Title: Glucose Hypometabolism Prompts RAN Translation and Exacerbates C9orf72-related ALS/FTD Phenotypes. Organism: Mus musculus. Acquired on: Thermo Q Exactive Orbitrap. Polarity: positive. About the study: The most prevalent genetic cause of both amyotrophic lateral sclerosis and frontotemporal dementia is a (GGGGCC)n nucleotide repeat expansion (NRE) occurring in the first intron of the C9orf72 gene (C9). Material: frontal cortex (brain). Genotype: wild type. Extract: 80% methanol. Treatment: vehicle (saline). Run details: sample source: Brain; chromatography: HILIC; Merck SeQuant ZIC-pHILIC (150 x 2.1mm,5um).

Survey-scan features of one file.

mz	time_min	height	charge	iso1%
528.836	1.96	5.4e4	-	-
245.174	1.96	4.4e4	-	-
259.190	1.96	4.4e4	-	-
75.044	1.96	3.3e4	-	-
371.239	1.96	3.3e4	-	-
73.990	1.96	3.0e4	-	-
758.219	1.96	2.7e4	-	-
670.755	1.96	2.1e4	-	-
688.433	1.99	3.5e5	1	10
366.284	1.99	2.9e5	1	18
404.218	1.99	7.3e4	-	-
149.096	1.99	6.3e4	-	-
71.488	1.99	4.8e4	-	-
390.211	1.99	4.3e4	-	-
711.448	1.99	4.1e4	-	-
511.326	2.01	1.8e5	2	53
304.174	2.01	1.5e5	-	-
310.221	2.01	8.6e4	-	-
163.111	2.01	8.3e4	-	-
467.300	2.01	6.9e4	-	-
181.122	2.01	6.7e4	-	-
87.044	2.01	6.7e4	-	-
432.237	2.01	4.8e4	-	-
310.257	2.01	3.9e4	-	-
423.273	2.01	3.9e4	-	-
227.163	2.01	3.7e4	-	-
71.544	2.01	3.0e4	-	-
382.279	2.01	2.8e4	-	-
759.220	2.01	2.5e4	-	-
442.336	2.03	2.9e5	1	29
533.339	2.03	2.9e5	2	60
222.169	2.03	2.9e5	-	-
367.268	2.03	2.6e5	1	22
289.236	2.03	1.6e5	-	-
489.313	2.03	1.2e5	2	46
322.185	2.03	1.0e5	-	-
340.268	2.03	1.0e5	-	-
145.122	2.03	7.3e4	-	-
293.195	2.03	6.4e4	-	-
230.175	2.03	5.8e4	-	-
733.462	2.03	4.3e4	-	-
192.174	2.03	4.1e4	-	-
79.990	2.03	3.0e4	-	-
358.221	2.03	2.8e4	-	-
141.091	2.03	2.6e4	-	-
250.201	2.05	2.4e5	-	-
237.204	2.05	1.6e5	-	-
331.299	2.05	1.0e5	-	-
282.227	2.05	9.3e4	-	-
123.080	2.05	4.8e4	-	-
191.164	2.05	4.7e4	-	-
450.626	2.05	4.3e4	-	-
292.175	2.05	4.1e4	-	-
155.106	2.05	4.0e4	-	-
512.329	2.05	3.6e4	-	-
345.224	2.05	3.3e4	-	-
291.298	2.05	3.2e4	-	-
164.081	2.05	2.8e4	-	-
389.250	2.07	2.0e5	1	19
265.200	2.07	8.0e4	-	-
278.159	2.07	7.7e4	-	-
313.197	2.07	7.3e4	-	-
183.078	2.07	6.7e4	-	-
72.071	2.07	6.2e4	-	-
240.231	2.07	6.1e4	-	-
187.096	2.07	5.7e4	-	-
196.141	2.07	3.6e4	-	-
157.122	2.07	3.0e4	-	-
270.205	2.07	2.9e4	-	-
296.206	2.07	2.3e4	-	-
266.195	2.09	1.1e5	-	-
324.237	2.09	9.1e4	-	-
222.184	2.09	7.0e4	-	-
445.287	2.09	5.0e4	-	-
210.185	2.09	3.8e4	-	-
401.261	2.09	3.1e4	-	-
157.097	2.09	2.8e4	-	-
228.195	2.12	2.4e5	1	14
207.159	2.12	1.5e5	-	-
214.180	2.12	1.1e5	-	-
271.114	2.12	1.0e5	-	-
255.062	2.12	9.4e4	-	-
224.185	2.12	8.5e4	-	-
235.153	2.12	6.6e4	-	-
252.180	2.12	4.0e4	-	-
237.232	2.12	3.3e4	-	-
288.263	2.12	3.2e4	-	-
250.216	2.12	2.9e4	-	-
236.149	2.14	1.9e5	-	-
400.289	2.14	1.7e5	1	22
219.122	2.14	1.6e5	-	-
173.081	2.14	1.5e5	-	-
280.115	2.14	1.3e5	-	-
383.262	2.14	1.1e5	-	-
249.169	2.14	1.1e5	-	-
455.187	2.14	9.2e4	-	-
113.059	2.14	8.8e4	-	-
288.253	2.14	7.5e4	-	-
155.070	2.14	5.8e4	-	-
241.104	2.14	5.3e4	-	-
271.151	2.14	4.1e4	-	-
286.237	2.14	3.1e4	-	-
218.153	2.14	3.0e4	-	-
332.315	2.16	3.1e5	1	22
175.132	2.16	1.4e5	-	-
288.310	2.16	5.7e4	-	-
309.219	2.16	4.7e4	-	-
250.178	2.16	4.0e4	-	-
254.174	2.16	3.2e4	-	-
211.132	2.16	3.0e4	-	-
240.159	2.16	2.7e4	-	-
309.237	2.18	1.1e5	-	-
302.268	2.18	9.3e4	-	-
261.132	2.18	8.9e4	-	-
243.206	2.18	6.7e4	-	-
405.245	2.18	6.5e4	-	-
289.140	2.18	5.7e4	-	-
196.169	2.18	5.5e4	-	-
192.138	2.18	4.3e4	-	-
279.143	2.18	4.2e4	-	-
242.174	2.18	3.5e4	-	-
608.383	2.18	3.4e4	-	-
115.075	2.18	3.3e4	-	-
223.168	2.18	3.3e4	-	-
220.169	2.18	3.2e4	-	-
150.127	2.18	2.9e4	-	-
254.211	2.18	2.9e4	-	-
208.169	2.20	1.2e5	-	-
296.169	2.20	1.1e5	-	-
564.357	2.20	5.6e4	-	-
240.180	2.20	4.4e4	-	-
190.122	2.20	4.3e4	-	-
200.164	2.20	4.2e4	-	-
301.125	2.20	4.1e4	-	-
253.227	2.20	3.5e4	-	-
251.167	2.20	3.4e4	-	-
222.148	2.20	3.2e4	-	-
156.076	2.20	2.8e4	-	-
216.195	2.23	1.2e5	-	-
191.127	2.23	1.2e5	-	-
208.154	2.23	9.4e4	-	-
520.331	2.23	9.3e4	-	-
270.190	2.23	7.3e4	-	-
206.153	2.23	6.7e4	-	-
240.195	2.23	5.9e4	-	-
210.148	2.23	4.7e4	-	-
173.164	2.23	4.6e4	-	-
237.169	2.23	4.5e4	-	-
212.200	2.23	4.5e4	-	-
299.161	2.23	3.0e4	-	-
194.153	2.25	8.7e4	-	-
226.158	2.25	7.3e4	-	-
240.143	2.25	5.3e4	-	-
224.164	2.25	3.8e4	-	-
187.180	2.25	3.8e4	-	-
225.159	2.25	3.6e4	-	-
232.146	2.25	3.5e4	-	-
228.159	2.25	3.1e4	-	-
267.206	2.25	3.0e4	-	-
244.130	2.25	2.9e4	-	-
220.133	2.25	2.6e4	-	-
236.164	2.27	6.7e4	-	-
198.185	2.27	6.0e4	-	-
239.211	2.27	5.6e4	-	-
184.133	2.27	5.0e4	-	-
206.138	2.27	3.7e4	-	-
237.195	2.27	2.8e4	-	-
236.127	2.27	2.3e4	-	-
181.169	2.29	3.8e5	1	13
432.279	2.29	2.6e5	1	19
146.117	2.29	2.1e5	-	-
476.305	2.29	1.5e5	1	20
180.101	2.29	1.3e5	-	-
209.138	2.29	1.2e5	-	-
226.164	2.29	9.4e4	-	-
191.143	2.29	9.0e4	-	-
246.152	2.29	7.8e4	-	-
268.175	2.29	7.6e4	-	-
226.179	2.29	6.0e4	-	-
168.138	2.29	5.6e4	-	-
170.153	2.29	4.0e4	-	-
188.106	2.29	4.0e4	-	-
209.164	2.29	3.9e4	-	-
204.138	2.29	3.8e4	-	-
217.154	2.29	3.0e4	-	-
254.159	2.29	3.0e4	-	-
179.127	2.29	2.8e4	-	-
75.100	2.29	2.3e4	-	-
183.101	2.29	2.2e4	-	-
167.154	2.31	1.4e5	-	-
158.117	2.31	9.8e4	-	-
117.091	2.31	9.3e4	-	-
172.133	2.31	9.2e4	-	-
258.278	2.31	7.5e4	-	-
196.133	2.31	5.1e4	-	-
208.133	2.31	4.2e4	-	-
196.118	2.31	2.8e4	-	-
122.096	2.34	3.8e5	-	-
388.253	2.34	3.6e5	1	16
195.185	2.34	2.5e5	1	13
180.138	2.34	9.7e4	-	-
223.153	2.34	4.9e4	-	-
207.149	2.34	4.3e4	-	-
238.180	2.34	3.3e4	-	-
239.175	2.34	2.5e4	-	-
221.164	2.34	2.4e4	-	-
164.073	2.36	1.2e5	-	-
176.107	2.36	4.7e4	-	-
194.084	2.36	4.0e4	-	-
211.144	2.36	3.5e4	-	-
182.153	2.38	3.1e5	1	12
166.122	2.38	1.2e5	-	-
274.273	2.38	4.1e4	-	-
182.138	2.38	4.0e4	-	-
201.138	2.38	2.7e4	-	-
135.101	2.38	2.5e4	-	-
163.139	2.38	2.3e4	-	-
267.179	2.40	3.5e5	1	13
284.206	2.40	3.2e5	1	10
289.161	2.40	2.3e5	-	-
298.216	2.40	1.6e5	1	22
156.138	2.40	1.3e5	-	-
187.122	2.40	1.1e5	-	-
184.169	2.40	8.0e4	-	-
219.112	2.40	5.7e4	-	-
182.117	2.40	4.8e4	-	-
203.138	2.40	4.6e4	-	-
327.200	2.40	4.1e4	-	-
167.117	2.40	4.0e4	-	-
193.134	2.40	3.5e4	-	-
308.221	2.40	2.4e4	-	-
117.066	2.40	2.1e4	-	-
153.138	2.42	8.9e4	-	-
225.195	2.42	8.1e4	-	-
153.102	2.42	4.9e4	-	-
212.019	2.45	8.5e4	-	-
178.122	2.45	4.1e4	-	-
173.107	2.45	3.7e4	-	-
321.147	2.45	3.0e4	-	-
148.075	2.45	2.1e4	-	-
370.258	2.47	1.6e5	1	21
283.174	2.47	1.3e5	-	-
256.263	2.47	2.3e4	-	-
246.242	2.49	6.1e4	-	-
162.091	2.49	5.6e4	-	-
344.278	2.49	4.6e4	-	-
335.221	2.49	2.8e4	-	-
196.096	2.51	6.8e4	-	-
211.180	2.51	6.8e4	-	-
200.237	2.51	6.3e4	-	-
131.118	2.51	3.3e4	-	-
294.205	2.51	2.9e4	-	-
199.107	2.51	2.3e4	-	-
152.107	2.54	1.6e5	-	-
139.123	2.54	1.5e5	-	-
174.091	2.54	3.7e4	-	-
261.130	2.56	1.0e5	-	-
320.294	2.56	9.6e4	1	30
154.122	2.56	9.0e4	-	-
209.201	2.56	7.8e4	-	-
186.112	2.56	6.1e4	-	-
248.237	2.56	3.1e4	-	-
179.117	2.56	3.0e4	-	-
300.182	2.56	2.4e4	-	-
198.148	2.58	9.8e4	-	-
272.131	2.58	2.6e4	-	-
190.143	2.58	2.5e4	-	-
164.107	2.60	6.6e4	-	-
238.164	2.60	4.0e4	-	-
234.206	2.60	2.4e4	-	-
408.161	2.60	2.3e4	-	-
163.139	2.60	2.2e4	-	-
331.204	2.63	1.6e5	1	19
272.221	2.63	3.6e4	-	-
280.190	2.63	3.1e4	-	-
151.123	2.63	2.9e4	-	-
219.083	2.65	6.8e4	-	-
306.278	2.67	1.8e5	1	22
272.294	2.67	4.3e4	-	-
258.206	2.67	3.5e4	-	-
337.292	2.67	2.1e4	-	-
128.107	2.69	1.7e5	-	-
218.211	2.69	1.7e5	1	13
137.107	2.69	8.7e4	-	-
123.091	2.69	6.8e4	-	-
177.112	2.69	4.0e4	-	-
233.078	2.69	3.9e4	-	-
181.097	2.69	3.2e4	-	-
316.247	2.69	2.4e4	-	-
182.138	2.69	2.2e4	-	-
228.232	2.72	1.4e5	1	14
204.105	2.72	3.5e4	-	-
256.155	2.72	3.5e4	-	-
185.128	2.72	3.5e4	-	-
322.185	2.72	3.5e4	-	-
145.076	2.72	3.1e4	-	-
296.200	2.72	2.2e4	-	-
106.065	2.72	2.2e4	-	-
183.112	2.74	9.3e4	-	-
611.183	2.74	2.3e4	-	-
279.137	2.76	9.6e4	-	-
178.089	2.76	8.4e4	-	-
150.091	2.76	4.3e4	-	-
214.216	2.76	4.0e4	-	-
183.149	2.78	1.1e5	-	-
172.096	2.78	8.5e4	-	-
234.221	2.78	7.9e4	-	-
170.117	2.78	6.3e4	-	-
149.074	2.78	5.1e4	-	-
317.188	2.78	5.0e4	-	-
261.126	2.78	2.5e4	-	-
301.118	2.78	2.4e4	-	-
160.075	2.78	2.3e4	-	-
163.086	2.78	2.1e4	-	-
181.025	2.81	2.6e5	-	-
246.221	2.81	9.5e4	1	18
133.076	2.81	8.4e4	-	-
139.086	2.81	8.4e4	-	-
156.102	2.81	6.8e4	-	-
169.097	2.81	4.1e4	-	-
244.034	2.81	3.7e4	-	-
296.134	2.81	2.8e4	-	-
242.247	2.81	2.5e4	-	-
189.073	2.83	2.4e5	-	-
186.221	2.83	5.1e4	-	-
168.102	2.83	4.5e4	-	-
109.076	2.83	3.7e4	-	-
110.060	2.85	9.9e4	-	-
305.152	2.85	9.9e4	-	-
140.081	2.85	5.8e4	-	-
168.113	2.85	5.4e4	-	-
169.076	2.85	5.2e4	-	-
279.169	2.85	4.4e4	-	-
208.205	2.85	4.0e4	-	-
227.175	2.85	3.7e4	-	-
173.128	2.85	3.5e4	-	-
181.133	2.85	3.4e4	-	-
388.268	2.85	2.7e4	-	-
280.139	2.85	2.6e4	-	-
182.081	2.85	2.6e4	-	-
244.190	2.87	3.5e5	1	14
308.257	2.87	3.5e5	-	-
169.133	2.87	2.6e5	-	-
278.247	2.87	2.3e5	1	25
200.200	2.87	2.2e5	1	13
220.205	2.87	1.8e5	1	16
226.180	2.87	1.8e5	-	-
183.076	2.87	1.8e5	-	-
134.081	2.87	1.2e5	-	-
112.075	2.87	9.7e4	-	-
266.174	2.87	8.8e4	-	-
336.289	2.87	8.5e4	-	-
377.315	2.87	8.1e4	1	27
252.159	2.87	8.0e4	-	-
245.185	2.87	7.7e4	-	-
226.216	2.87	7.5e4	-	-
322.273	2.87	7.2e4	1	22
302.243	2.87	7.2e4	-	-
172.205	2.87	6.5e4	-	-
290.247	2.87	6.4e4	-	-
288.216	2.87	6.2e4	-	-
167.154	2.87	6.1e4	-	-
232.205	2.87	5.9e4	-	-
306.242	2.87	5.2e4	-	-
320.257	2.87	3.3e4	-	-
246.206	2.87	3.1e4	-	-
337.236	2.87	3.1e4	-	-
227.138	2.87	3.0e4	-	-
199.144	2.87	2.6e4	-	-
256.226	2.87	2.6e4	-	-
276.231	2.87	2.4e4	-	-
270.161	2.87	2.3e4	-	-
334.273	2.87	2.3e4	-	-
111.091	2.90	3.2e5	-	-
323.224	2.90	2.0e5	-	-
323.108	2.90	1.1e5	-	-
165.102	2.90	9.6e4	-	-
230.175	2.90	8.9e4	-	-
142.086	2.90	8.4e4	-	-
262.216	2.90	8.0e4	-	-
133.086	2.90	6.2e4	-	-
248.200	2.90	5.9e4	-	-
248.163	2.90	5.6e4	-	-
197.128	2.90	5.0e4	-	-
154.086	2.90	5.0e4	-	-
353.231	2.90	4.2e4	-	-
342.238	2.90	4.0e4	-	-
174.112	2.90	3.9e4	-	-
274.200	2.90	3.8e4	-	-
142.159	2.90	3.7e4	-	-
202.143	2.90	3.7e4	-	-
335.221	2.90	3.5e4	-	-
215.175	2.90	2.9e4	-	-
533.324	2.90	2.8e4	-	-
150.058	2.90	2.7e4	-	-
161.071	2.90	2.6e4	-	-
258.242	2.90	2.6e4	-	-
292.226	2.90	2.4e4	-	-
187.107	2.90	2.4e4	-	-
211.107	2.90	2.3e4	-	-
